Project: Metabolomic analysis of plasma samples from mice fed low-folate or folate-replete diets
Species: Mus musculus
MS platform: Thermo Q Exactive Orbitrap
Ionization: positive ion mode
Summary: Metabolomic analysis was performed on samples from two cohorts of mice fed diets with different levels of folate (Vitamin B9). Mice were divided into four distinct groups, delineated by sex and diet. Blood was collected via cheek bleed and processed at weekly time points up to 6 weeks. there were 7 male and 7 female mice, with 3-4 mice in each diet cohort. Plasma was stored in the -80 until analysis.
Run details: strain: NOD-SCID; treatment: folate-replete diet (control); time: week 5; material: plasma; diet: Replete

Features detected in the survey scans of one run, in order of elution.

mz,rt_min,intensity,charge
396.916,7.01,1.6e5,-
763.265,7.01,1.1e5,-
144.928,7.01,1.0e5,-
120.066,7.01,1.0e5,-
232.118,7.01,8.4e4,-
633.178,7.01,7.5e4,-
105.074,7.03,2.6e5,-
304.899,7.03,1.5e5,-
758.741,7.03,1.4e5,-
729.367,7.03,1.4e5,-
188.103,7.03,1.1e5,-
167.034,7.03,7.8e4,-
166.123,7.03,7.3e4,-
127.050,7.03,7.0e4,-
217.155,7.05,2.9e5,-
229.118,7.05,1.6e5,-
250.988,7.05,7.6e4,-
129.102,7.07,4.1e5,-
184.108,7.07,1.2e5,-
745.254,7.07,1.1e5,-
161.096,7.07,1.0e5,-
183.102,7.07,8.9e4,-
871.526,7.09,1.4e5,-
296.132,7.09,1.1e5,-
324.845,7.09,1.0e5,-
178.107,7.11,3.5e5,-
84.081,7.11,2.8e5,-
273.048,7.11,8.2e4,-
616.228,7.11,7.1e4,-
215.094,7.13,4.3e5,-
835.017,7.13,3.0e5,-
212.128,7.13,1.3e5,-
394.189,7.13,9.5e4,-
137.108,7.13,9.4e4,-
927.574,7.15,5.4e5,-
118.082,7.15,2.5e5,-
257.074,7.15,2.4e5,-
262.091,7.15,2.2e5,-
96.081,7.15,1.7e5,-
356.218,7.15,1.6e5,-
81.472,7.15,1.3e5,-
422.184,7.15,1.0e5,-
116.115,7.15,1.0e5,-
251.000,7.15,8.6e4,-
501.300,7.15,8.3e4,-
209.069,7.15,7.9e4,-
317.111,7.15,7.0e4,-
162.050,7.17,4.6e5,-
731.260,7.17,2.2e5,1
123.097,7.17,1.5e5,-
270.148,7.17,9.2e4,-
81.583,7.17,6.6e4,-
283.126,7.19,2.1e5,-
212.078,7.19,1.9e5,-
373.138,7.19,1.8e5,-
87.399,7.19,1.4e5,-
196.064,7.19,1.3e5,-
273.041,7.19,1.2e5,-
109.076,7.19,1.2e5,-
186.076,7.19,1.2e5,-
421.200,7.19,1.1e5,-
193.159,7.19,8.0e4,-
221.034,7.19,7.3e4,-
927.462,7.21,6.5e5,-
500.297,7.21,3.5e5,-
739.268,7.21,2.5e5,-
175.023,7.21,2.3e5,-
159.113,7.21,1.7e5,-
171.090,7.21,1.1e5,-
331.002,7.21,1.1e5,-
189.123,7.21,1.0e5,-
301.111,7.21,8.0e4,-
125.000,7.21,7.9e4,-
834.517,7.23,5.6e5,-
834.416,7.23,4.7e5,-
212.177,7.23,3.5e5,-
927.796,7.23,2.8e5,-
187.108,7.23,2.3e5,-
135.107,7.23,2.1e5,-
84.285,7.23,1.6e5,-
772.582,7.23,1.3e5,-
234.072,7.23,1.1e5,-
136.108,7.23,8.4e4,-
84.396,7.23,8.1e4,-
244.118,7.23,7.4e4,-
227.139,7.25,3.7e5,-
118.083,7.25,2.4e5,-
119.083,7.25,2.0e5,-
416.028,7.25,9.8e4,-
524.216,7.25,9.3e4,-
210.113,7.25,9.2e4,-
176.128,7.25,8.0e4,-
87.511,7.25,6.8e4,-
834.716,7.27,6.4e5,-
234.072,7.27,1.1e5,-
168.069,7.29,6.0e5,-
926.906,7.29,2.6e5,1
740.272,7.29,1.4e5,-
876.660,7.29,1.2e5,-
136.062,7.29,9.1e4,-
